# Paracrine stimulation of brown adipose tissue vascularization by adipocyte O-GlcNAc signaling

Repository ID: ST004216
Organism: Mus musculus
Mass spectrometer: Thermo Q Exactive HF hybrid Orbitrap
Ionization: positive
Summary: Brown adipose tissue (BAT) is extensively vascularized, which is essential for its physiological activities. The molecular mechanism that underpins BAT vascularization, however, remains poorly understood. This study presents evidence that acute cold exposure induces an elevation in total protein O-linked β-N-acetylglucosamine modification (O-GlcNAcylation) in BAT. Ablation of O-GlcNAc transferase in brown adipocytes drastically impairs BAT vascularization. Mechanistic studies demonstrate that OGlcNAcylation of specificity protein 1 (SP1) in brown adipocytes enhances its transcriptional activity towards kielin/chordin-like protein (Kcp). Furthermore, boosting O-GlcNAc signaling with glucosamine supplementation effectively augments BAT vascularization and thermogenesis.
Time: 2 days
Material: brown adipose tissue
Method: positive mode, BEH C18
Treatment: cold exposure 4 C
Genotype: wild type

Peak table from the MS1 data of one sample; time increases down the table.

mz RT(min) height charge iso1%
140.068 8.02 3.4e5 - -
209.154 8.02 3.2e5 - -
237.146 8.03 1.5e6 1 11
215.164 8.03 7.2e5 - -
155.143 8.03 5.4e5 - -
137.133 8.03 4.7e5 - -
388.306 8.03 3.2e5 - -
432.238 8.04 1.0e6 1 25
251.125 8.05 8.2e5 - -
73.065 8.07 4.9e6 - -
143.959 8.07 2.7e6 - -
141.959 8.08 5.0e6 - -
251.070 8.08 2.8e6 1 17
150.113 8.08 2.4e6 - -
370.201 8.08 2.1e6 1 23
311.128 8.08 7.9e5 1 19
223.076 8.08 7.5e5 1 19
314.269 8.08 6.8e5 1 20
363.099 8.08 4.9e5 1 27
437.194 8.09 3.7e6 1 25
149.096 8.09 1.8e6 1 10
342.170 8.09 1.7e6 1 24
453.168 8.09 4.2e5 - -
236.088 8.09 3.6e5 - -
237.146 8.10 1.2e6 - -
309.206 8.10 8.5e5 1 16
116.986 8.11 5.0e6 - -
344.189 8.11 3.9e5 - -
141.959 8.12 5.2e6 - -
125.986 8.13 1.6e6 - -
175.985 8.13 1.6e6 - -
270.243 8.13 9.7e5 1 22
292.224 8.13 5.1e5 - -
100.074 8.13 4.3e5 - -
238.180 8.13 3.2e5 - -
319.233 8.14 8.2e5 - -
304.230 8.14 5.7e5 - -
310.238 8.14 4.3e5 - -
127.964 8.14 4.0e5 - -
332.219 8.14 3.7e5 - -
363.300 8.15 5.4e6 1 25
79.559 8.15 5.3e6 - -
657.459 8.15 3.9e6 1 39
79.560 8.15 3.8e6 - -
358.234 8.15 2.6e6 1 24
356.198 8.15 2.2e6 1 19
346.332 8.15 1.1e6 1 17
79.810 8.15 1.0e6 - -
420.205 8.15 9.5e5 - -
418.243 8.15 7.4e5 1 21
79.811 8.15 7.2e5 - -
361.284 8.15 6.7e5 - -
402.194 8.15 6.5e5 - -
342.260 8.15 6.4e5 - -
319.254 8.15 6.4e5 - -
268.227 8.15 6.0e5 - -
449.186 8.15 5.4e5 - -
85.055 8.15 5.3e5 - -
459.194 8.15 5.0e5 - -
418.167 8.15 4.2e5 - -
319.230 8.15 4.0e5 - -
324.250 8.15 3.5e5 - -
229.141 8.15 5.2e6 - -
143.959 8.15 3.0e6 1 5
434.221 8.15 2.8e6 1 19
452.193 8.15 1.4e6 1 16
339.220 8.15 1.4e6 - -
381.250 8.15 1.3e6 1 23
112.075 8.15 1.3e6 - -
450.193 8.15 1.3e6 - -
100.075 8.15 1.3e6 - -
356.276 8.15 1.1e6 - -
449.196 8.15 7.7e5 - -
336.251 8.15 6.6e5 - -
452.231 8.15 5.8e5 - -
316.681 8.15 5.5e5 - -
319.813 8.15 5.5e5 - -
300.231 8.15 4.3e5 - -
467.232 8.15 3.6e5 - -
126.090 8.15 3.3e5 - -
461.194 8.15 3.3e5 - -
132.983 8.16 5.3e5 - -
141.959 8.17 5.2e6 - -
150.113 8.17 2.4e6 - -
125.986 8.17 1.7e6 - -
228.196 8.17 1.4e6 - -
237.146 8.17 8.1e5 - -
215.164 8.17 4.7e5 - -
276.102 8.17 3.5e5 - -
414.321 8.17 3.4e5 - -
395.327 8.18 4.7e5 1 32
417.309 8.18 4.1e5 - -
143.997 8.18 3.6e5 - -
411.272 8.19 1.3e6 1 22
335.219 8.19 5.3e5 - -
389.290 8.19 3.7e5 - -
371.279 8.19 3.6e5 - -
313.237 8.19 3.6e5 - -
186.185 8.20 4.9e5 - -
209.154 8.20 3.6e5 - -
258.279 8.21 1.7e6 1 21
318.300 8.21 4.0e5 - -
338.266 8.22 2.4e6 1 20
316.284 8.22 1.7e6 1 20
298.274 8.22 9.7e5 1 19
327.078 8.22 6.4e5 - -
280.263 8.22 4.8e5 - -
113.096 8.23 1.6e6 1 8
127.112 8.23 1.1e6 - -
95.086 8.23 7.8e5 - -
307.094 8.23 3.9e5 - -
223.064 8.23 3.9e5 - -
111.117 8.24 1.8e6 1 9
153.089 8.24 6.5e5 - -
81.031 8.24 5.2e5 - -
264.253 8.24 4.9e5 - -
228.269 8.24 4.4e5 - -
245.106 8.24 3.4e5 - -
167.162 8.24 3.4e5 - -
295.227 8.25 5.0e5 1 21
142.159 8.26 4.6e5 - -
116.986 8.27 5.3e6 - -
229.141 8.27 4.4e6 - -
291.195 8.27 2.6e6 1 18
300.289 8.27 1.9e6 1 18
331.188 8.27 1.4e6 1 16
134.997 8.27 9.3e5 - -
214.253 8.27 5.6e5 - -
165.055 8.27 4.2e5 - -
253.143 8.27 4.0e5 - -
415.211 8.28 4.8e6 1 25
437.193 8.28 4.2e6 1 28
143.959 8.28 2.8e6 - -
432.238 8.28 2.1e6 1 24
257.151 8.28 1.2e6 1 16
149.096 8.28 8.6e5 - -
460.269 8.28 7.6e5 1 31
453.167 8.28 5.9e5 1 20
163.075 8.29 2.6e6 1 11
125.986 8.29 1.7e6 - -
365.136 8.29 1.6e6 1 20
343.154 8.29 9.0e5 - -
221.117 8.29 4.8e5 1 16
270.243 8.29 4.3e5 - -
161.096 8.30 2.3e6 1 12
299.162 8.30 2.1e6 1 16
198.185 8.30 1.8e6 1 14
203.107 8.30 1.1e6 - -
311.222 8.30 6.6e5 1 21
293.211 8.30 6.5e5 1 24
100.957 8.30 5.4e5 - -
158.972 8.30 4.7e5 - -
220.167 8.30 3.8e5 - -
440.337 8.32 1.5e6 1 28
208.167 8.32 1.3e6 - -
163.112 8.33 4.3e5 - -
245.175 8.34 2.2e6 1 13
267.157 8.34 1.7e6 1 16
107.049 8.34 1.2e6 - -
115.039 8.34 4.2e5 - -
167.070 8.34 3.2e5 - -
301.177 8.35 3.8e6 1 18
150.113 8.35 2.6e6 - -
143.959 8.35 2.5e6 - -
372.311 8.35 9.7e5 1 19
335.219 8.35 5.8e5 1 22
227.164 8.35 4.2e5 - -
333.203 8.35 3.4e5 - -
176.128 8.35 3.4e5 - -
271.167 8.36 8.4e5 - -
415.211 8.37 2.5e6 1 26
338.266 8.37 2.5e6 1 21
316.284 8.37 2.5e6 1 17
286.274 8.37 1.6e6 1 15
298.274 8.37 9.1e5 1 19
270.243 8.37 3.8e5 - -
294.243 8.39 1.2e6 1 18
316.225 8.39 5.2e5 1 20
337.235 8.39 3.6e5 - -
219.175 8.40 1.2e6 1 18
116.986 8.42 5.2e6 - -
140.962 8.42 2.6e6 - -
409.342 8.42 3.7e5 - -
431.325 8.42 3.6e5 - -
239.162 8.43 1.7e6 1 13
199.170 8.43 1.3e6 1 14
277.086 8.43 5.6e5 - -
360.180 8.44 5.3e6 1 22
388.212 8.44 2.1e6 1 21
105.034 8.44 2.1e6 1 9
381.110 8.44 6.7e5 1 25
182.985 8.44 5.1e5 - -
707.283 8.44 4.9e5 1 40
220.573 8.44 3.6e5 - -
94.041 8.44 3.5e5 - -
125.986 8.45 1.8e6 - -
416.337 8.45 8.5e5 - -
241.180 8.46 3.9e6 1 15
223.169 8.46 3.6e6 1 14
143.959 8.46 2.8e6 - -
